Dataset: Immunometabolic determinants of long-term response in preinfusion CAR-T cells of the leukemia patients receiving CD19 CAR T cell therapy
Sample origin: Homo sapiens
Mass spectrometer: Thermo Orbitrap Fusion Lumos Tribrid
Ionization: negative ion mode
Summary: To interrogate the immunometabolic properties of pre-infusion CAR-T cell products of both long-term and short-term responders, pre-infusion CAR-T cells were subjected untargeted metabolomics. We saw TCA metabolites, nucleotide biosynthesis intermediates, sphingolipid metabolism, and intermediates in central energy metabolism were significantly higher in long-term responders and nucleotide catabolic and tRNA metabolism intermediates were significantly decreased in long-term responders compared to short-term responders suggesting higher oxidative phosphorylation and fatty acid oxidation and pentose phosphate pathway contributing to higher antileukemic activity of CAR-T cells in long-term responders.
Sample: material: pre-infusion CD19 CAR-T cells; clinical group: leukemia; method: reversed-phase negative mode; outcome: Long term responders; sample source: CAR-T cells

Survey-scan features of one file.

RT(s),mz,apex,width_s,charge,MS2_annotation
125,202.061,4.8e5,7,-,
125,202.064,1.0e6,7,-,
125,114.028,9.8e5,2,-,
126,191.021,2.0e6,5,1,Citric acid; C6H8O7 [M-H]-
127,134.047,1.5e6,146,-,Adenine; C5H5N5 [M-H]-
133,235.926,2.0e6,32,-,
133,197.809,8.1e5,30,1,
133,205.839,7.5e5,30,1,
133,215.869,6.5e5,30,-,
133,195.812,6.1e5,30,-,
133,145.931,5.5e5,32,1,
133,225.897,5.2e5,31,-,
133,217.866,4.3e5,30,-,
139,112.986,4.8e5,23,-,
139,190.929,4.6e5,35,-,
145,128.035,1.4e6,6,1,C5H6NO3-
151,207.931,7.5e5,32,1,
155,112.986,4.2e5,7,-,
161,265.967,6.8e5,9,1,
162,281.886,9.1e5,6,1,
162,245.909,6.6e5,7,1,
162,121.044,3.5e7,5,1,
162,296.008,2.3e6,5,-,
162,265.078,1.8e6,5,1,
162,122.047,1.8e6,5,1,
162,220.969,7.3e5,7,1,
162,297.015,5.6e5,5,1,
163,102.028,3.5e5,5,1,
164,120.038,5.7e5,5,-,
172,112.986,3.7e5,10,-,C2F3O2-
177,207.931,6.5e5,71,1,
177,215.869,4.3e5,26,-,
177,112.986,3.9e5,12,-,C2F3O2-
180,207.836,4.3e5,25,-,
180,205.839,4.3e5,25,-,
189,225.898,3.7e5,70,-,
195,186.077,1.2e7,7,1,C8H12NO4-
195,254.065,4.8e5,8,1,C9H13NNaO6-
195,331.000,8.7e5,8,1,
195,286.002,3.7e5,7,1,
